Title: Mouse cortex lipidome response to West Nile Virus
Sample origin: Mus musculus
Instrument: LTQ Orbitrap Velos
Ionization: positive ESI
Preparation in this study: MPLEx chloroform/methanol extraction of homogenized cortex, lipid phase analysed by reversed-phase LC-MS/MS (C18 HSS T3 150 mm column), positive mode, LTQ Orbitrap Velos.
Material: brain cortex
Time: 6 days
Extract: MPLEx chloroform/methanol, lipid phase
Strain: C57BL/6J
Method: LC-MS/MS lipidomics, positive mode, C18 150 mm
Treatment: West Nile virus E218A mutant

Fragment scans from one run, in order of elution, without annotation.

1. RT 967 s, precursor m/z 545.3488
S (> 25 %) at m/z 318.287 485.223 527.325.
M (5–25 %) at m/z 184.109 250.161 266.112 415.401 416.313 482.378 500.557 512.879 513.586 528.317 537.236.

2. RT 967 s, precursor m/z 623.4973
S (> 25 %) at m/z 184.073 567.189.
M (5–25 %) at m/z 175.112 255.078 277.215 293.254 313.120 369.180 393.087 449.147 525.178.
W (≤ 5 %) at m/z 117.091 546.983 581.229.

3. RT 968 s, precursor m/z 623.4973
S (> 25 %) at m/z 567.266.
M (5–25 %) at m/z 449.171 496.366 568.145 581.370 605.332.
W (≤ 5 %) at m/z 184.089 293.210 313.241 578.786 585.780 587.765 598.167 606.227.

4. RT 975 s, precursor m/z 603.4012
S (> 25 %) at m/z 265.286 319.380 321.245 503.292 505.487 518.106 540.613 544.493 567.680 568.443 585.493 586.500.
M (5–25 %) at m/z 477.382 543.552.

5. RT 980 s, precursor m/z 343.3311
S (> 25 %) at m/z 213.167 214.170 315.327.
M (5–25 %) at m/z 142.160 143.162 170.153 171.156 173.173 212.165 314.327.
W (≤ 5 %) at m/z 98.984 172.162 197.990 237.255.

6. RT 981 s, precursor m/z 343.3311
S (> 25 %) at m/z 298.245 315.333 325.209.
M (5–25 %) at m/z 212.211 213.173 214.082 243.122 271.112 287.137 301.129 313.271 314.388.
W (≤ 5 %) at m/z 233.070 283.216.

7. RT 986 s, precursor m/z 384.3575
S (> 25 %) at m/z 107.101 266.284 294.202 366.302.
M (5–25 %) at m/z 139.140 209.081 224.179 248.264 256.204 268.880 320.296 326.175 338.411 340.257.

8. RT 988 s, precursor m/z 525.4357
S (> 25 %) at m/z 170.028 188.028 467.321.
M (5–25 %) at m/z 280.185 507.275.
W (≤ 5 %) at m/z 151.980 302.129 340.301 482.245.

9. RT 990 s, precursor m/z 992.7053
S (> 25 %) at m/z 496.358 497.336 975.659.
M (5–25 %) at m/z 233.136 261.062 291.232 349.230 465.376 478.369 510.327 679.406 974.718.
W (≤ 5 %) at m/z 319.218 435.226.

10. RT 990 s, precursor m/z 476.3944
S (> 25 %) at m/z 413.308 431.331 476.397.
M (5–25 %) at m/z 340.361 458.216 459.434.
W (≤ 5 %) at m/z 184.090 265.136 341.345 430.691 460.413.

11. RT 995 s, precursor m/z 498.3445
S (> 25 %) at m/z 184.073 185.077 186.077.
M (5–25 %) at m/z 104.107.
W (≤ 5 %) at m/z 480.336.

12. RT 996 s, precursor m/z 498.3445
S (> 25 %) at m/z 183.989 184.993 186.015 480.346.
W (≤ 5 %) at m/z 478.404.

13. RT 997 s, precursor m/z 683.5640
S (> 25 %) at m/z 198.197 210.143 280.276 294.271 295.235 496.348 542.468 580.342 585.514 607.525 625.558 665.580.
M (5–25 %) at m/z 296.270 647.372.

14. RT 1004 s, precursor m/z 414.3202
S (> 25 %) at m/z 342.175 396.330 397.278.
M (5–25 %) at m/z 215.164 270.213 296.162 300.264 308.245 330.113 331.089 341.318 378.322 395.444 406.856.

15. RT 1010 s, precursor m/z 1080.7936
S (> 25 %) at m/z 349.272 1063.794.
M (5–25 %) at m/z 233.136 291.252 407.352 465.418 523.450 581.457 639.613 657.456 931.148 1062.802 1064.752.
W (≤ 5 %) at m/z 559.562.

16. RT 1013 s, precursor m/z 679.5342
S (> 25 %) at m/z 184.073 194.115 220.131.
M (5–25 %) at m/z 180.099 185.077 224.126 282.131 314.278 320.256.
W (≤ 5 %) at m/z 104.106 222.112 280.148 318.242 382.220.

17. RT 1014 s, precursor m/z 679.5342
S (> 25 %) at m/z 184.095 284.344 285.196 294.321 306.243 441.296 493.681 496.438 538.567 591.802 635.508 661.404 662.524 670.409.

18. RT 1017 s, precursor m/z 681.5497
S (> 25 %) at m/z 184.032 282.254 294.265 328.125 352.346 368.268 496.414 509.845 519.436 540.400 577.935 605.561 663.503 664.474.

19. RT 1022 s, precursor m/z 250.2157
S (> 25 %) at m/z 208.205 232.225 233.237.
M (5–25 %) at m/z 85.065 137.162 175.998 178.149 194.180 204.180 247.135.
W (≤ 5 %) at m/z 230.127.

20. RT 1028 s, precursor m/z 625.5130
S (> 25 %) at m/z 184.073.
M (5–25 %) at m/z 128.954 172.132 185.077 239.096 467.390 607.499.
W (≤ 5 %) at m/z 121.127 183.059 241.775 274.922 368.902 529.447 589.476.

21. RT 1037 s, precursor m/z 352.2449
S (> 25 %) at m/z 165.121 193.061 194.157 210.092 306.288.
M (5–25 %) at m/z 164.115 192.174 238.102 279.001 306.922 334.331 335.310 338.143 350.207.

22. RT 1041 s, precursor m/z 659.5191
S (> 25 %) at m/z 639.493 641.472 642.381.
M (5–25 %) at m/z 321.309 348.357 367.262 439.241 474.412 598.380 608.913 612.637 613.359 615.375 616.295.

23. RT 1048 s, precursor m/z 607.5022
S (> 25 %) at m/z 184.101 323.294 360.138 435.191 472.507 507.348 571.455 589.669 590.700.
M (5–25 %) at m/z 137.063 265.024 278.202 371.013 605.134.

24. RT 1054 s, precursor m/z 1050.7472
S (> 25 %) at m/z 1033.748.
M (5–25 %) at m/z 233.100 349.327 464.350 465.187 523.429 558.542 576.673 581.531 715.364 745.985 813.694 991.682 1032.724.

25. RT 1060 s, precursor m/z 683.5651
S (> 25 %) at m/z 184.080 212.133 280.184 401.200 404.364 417.192 498.507 533.193 581.579 605.420 624.837 625.471 632.138 665.338.

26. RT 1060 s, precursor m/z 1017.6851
S (> 25 %) at m/z 184.073.
M (5–25 %) at m/z 104.107 478.329 496.340.
W (≤ 5 %) at m/z 125.000 522.355.

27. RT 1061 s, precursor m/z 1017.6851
S (> 25 %) at m/z 496.303 522.310 625.401.
M (5–25 %) at m/z 478.296 504.341 510.429 536.452 679.375.
W (≤ 5 %) at m/z 523.121 958.697.

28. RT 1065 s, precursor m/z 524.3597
S (> 25 %) at m/z 184.073 185.077.
M (5–25 %) at m/z 186.077.
W (≤ 5 %) at m/z 104.107 506.350.

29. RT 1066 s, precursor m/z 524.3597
S (> 25 %) at m/z 184.002 184.954 506.291.
M (5–25 %) at m/z 185.955.
W (≤ 5 %) at m/z 504.371 507.255.

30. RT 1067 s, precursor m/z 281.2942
S (> 25 %) at m/z 246.213 264.273 265.200.
M (5–25 %) at m/z 105.042 155.170 180.200 198.903 247.257.
W (≤ 5 %) at m/z 166.171 167.218 245.163.

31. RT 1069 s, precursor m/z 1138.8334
S (> 25 %) at m/z 1121.275 1121.978.
M (5–25 %) at m/z 291.170 347.075 349.233 407.328 465.428 523.365 541.580 639.457 697.484 755.622 1103.913.
W (≤ 5 %) at m/z 813.718.

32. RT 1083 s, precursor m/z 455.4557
S (> 25 %) at m/z 214.074 254.170 271.217 282.345 316.183 410.352 411.825 438.438.
M (5–25 %) at m/z 184.087 195.831 226.226 315.185 393.259 442.424.

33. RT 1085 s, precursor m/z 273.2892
S (> 25 %) at m/z 105.071 147.116 157.102 174.992 193.775 196.112 201.048 217.159 219.057 245.225 255.173 255.211 255.250.
M (5–25 %) at m/z 234.221.

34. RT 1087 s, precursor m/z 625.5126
S (> 25 %) at m/z 184.073.
M (5–25 %) at m/z 104.107 185.077 467.381 507.411 607.501 625.517.
W (≤ 5 %) at m/z 167.916 203.005 262.079 295.271 484.340 589.482 618.026.

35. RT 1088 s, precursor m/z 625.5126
S (> 25 %) at m/z 184.110 484.407 507.651 607.596 625.520.
M (5–25 %) at m/z 185.109 339.228 467.486 502.507 522.262 525.096 569.496 575.533 589.537.

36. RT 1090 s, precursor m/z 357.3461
S (> 25 %) at m/z 208.100 217.960 227.147 269.193 274.087 285.290 306.294 321.775 339.279 340.146.
M (5–25 %) at m/z 161.058 273.121 299.078 311.119.

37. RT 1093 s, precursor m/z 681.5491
S (> 25 %) at m/z 381.893 415.155 415.954 496.408 535.201 583.845 618.548 623.118 635.251 645.508 651.260 663.320 664.384 671.962.

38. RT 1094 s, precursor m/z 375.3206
S (> 25 %) at m/z 142.022 155.000 172.042 188.029 216.026 217.098.
M (5–25 %) at m/z 125.121 134.986 153.021 170.089 171.036 173.131 261.108 357.335.

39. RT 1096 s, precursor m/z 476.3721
S (> 25 %) at m/z 415.210 433.209.
M (5–25 %) at m/z 319.212 333.287 416.238 417.316 420.240 434.363 458.263 459.229.
W (≤ 5 %) at m/z 173.092 177.158 191.217 335.338.

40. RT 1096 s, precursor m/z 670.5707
S (> 25 %) at m/z 184.073.
M (5–25 %) at m/z 101.123 155.106 313.275 319.031 322.078 341.304 342.274 388.116 437.205 458.489 498.258 560.696 649.803.

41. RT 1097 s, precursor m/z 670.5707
S (> 25 %) at m/z 184.018 498.337 580.536 586.645 627.433 652.342 653.510.
M (5–25 %) at m/z 437.320 486.423 529.412 577.395 590.530 612.365 628.283.

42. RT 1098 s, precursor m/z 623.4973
S (> 25 %) at m/z 184.073.
M (5–25 %) at m/z 185.077 265.009 283.019 341.304 443.251 461.265 623.502.
W (≤ 5 %) at m/z 95.086 109.101 125.000 155.106 170.117 181.121.

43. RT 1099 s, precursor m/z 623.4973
S (> 25 %) at m/z 443.428 567.349 605.577.
M (5–25 %) at m/z 264.285 341.080 369.361 380.971 464.864 488.498 523.550 562.310 565.722 586.158 595.445.

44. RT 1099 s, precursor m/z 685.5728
S (> 25 %) at m/z 184.073 360.030.
M (5–25 %) at m/z 149.045 185.076 221.083 225.041 239.095 299.068 341.018 342.018 355.071 356.068 359.029 430.093.

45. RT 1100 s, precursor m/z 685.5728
S (> 25 %) at m/z 429.131 430.194 544.243 609.512 667.423.
M (5–25 %) at m/z 277.176 294.189 295.322 341.222 342.035 355.114 356.196 626.209 627.625.

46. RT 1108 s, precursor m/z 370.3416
S (> 25 %) at m/z 195.036.
M (5–25 %) at m/z 116.968 328.080.
W (≤ 5 %) at m/z 123.884 175.036 177.806 254.320 310.996 317.241 329.011 352.269 354.264.

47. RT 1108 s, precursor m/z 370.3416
S (> 25 %) at m/z 311.253 326.349 328.225 370.340.
M (5–25 %) at m/z 134.161 220.176 239.174 258.130 272.244 284.850 307.348 310.299 327.237 354.382.

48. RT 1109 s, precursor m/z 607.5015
S (> 25 %) at m/z 165.061 183.927 481.558 515.622 522.398 547.235 589.556 590.531.
M (5–25 %) at m/z 146.973 268.060 294.318 465.189 495.339 551.457.

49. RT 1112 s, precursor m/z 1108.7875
S (> 25 %) at m/z 261.134 1090.659 1091.890.
M (5–25 %) at m/z 291.323 349.200 407.021 435.288 493.320 627.597 744.572 755.680 783.526 791.240 984.486.

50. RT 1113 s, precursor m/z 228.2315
S (> 25 %) at m/z 210.165.
M (5–25 %) at m/z 102.057 114.082 184.074 191.160 192.142 193.132 211.138.
W (≤ 5 %) at m/z 128.148 130.112 150.062 173.150 182.081 186.153.

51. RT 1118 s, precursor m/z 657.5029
S (> 25 %) at m/z 209.108 286.226 345.078 503.518 534.464 539.365 598.327 600.587 601.237 622.283 639.481.
M (5–25 %) at m/z 316.146 517.520 640.257.

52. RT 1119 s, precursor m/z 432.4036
S (> 25 %) at m/z 320.894 322.875 376.963 415.395.
M (5–25 %) at m/z 208.936 210.885 215.088 279.048 318.810 321.809 414.333.
W (≤ 5 %) at m/z 223.107 313.282 416.315.

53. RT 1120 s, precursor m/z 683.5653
S (> 25 %) at m/z 198.047 280.157 294.168 354.255 607.411 625.491.
M (5–25 %) at m/z 172.064 210.034 228.067 256.071 269.182 292.177 296.203 386.223.

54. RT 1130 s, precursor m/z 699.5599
S (> 25 %) at m/z 641.495.
M (5–25 %) at m/z 172.053 256.137 280.263 292.258 293.211 294.237 296.311 302.173 310.245 354.272 362.195 402.309 623.429.

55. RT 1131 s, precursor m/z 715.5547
S (> 25 %) at m/z 234.921 249.101 272.906 375.298 548.618 592.396 617.545 626.423 657.399 671.435 697.428 698.333 700.216.
M (5–25 %) at m/z 431.194.

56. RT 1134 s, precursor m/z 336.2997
S (> 25 %) at m/z 301.355 319.350.
M (5–25 %) at m/z 151.125 193.243 318.348.
W (≤ 5 %) at m/z 114.103 174.968 181.867 212.172 238.195 240.261 255.094 293.218.

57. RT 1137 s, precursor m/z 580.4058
S (> 25 %) at m/z 184.053 266.188 341.296 478.182 481.262 537.448 539.113 561.336 562.389.
M (5–25 %) at m/z 239.103 342.222 417.956 524.465 534.295.

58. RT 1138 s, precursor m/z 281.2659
S (> 25 %) at m/z 246.207 263.229 264.242 265.252.
M (5–25 %) at m/z 107.088 111.105 122.939 150.167 176.175 211.095 218.114 219.933 253.122.
W (≤ 5 %) at m/z 222.193.

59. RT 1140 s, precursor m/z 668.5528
S (> 25 %) at m/z 485.323 609.316.
M (5–25 %) at m/z 146.982 184.073.
W (≤ 5 %) at m/z 276.227.

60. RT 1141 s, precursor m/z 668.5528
S (> 25 %) at m/z 486.367 609.342 610.378.
M (5–25 %) at m/z 310.082 336.938 373.376 459.283 523.482 527.544 570.556 571.341 612.393 613.367 650.409.
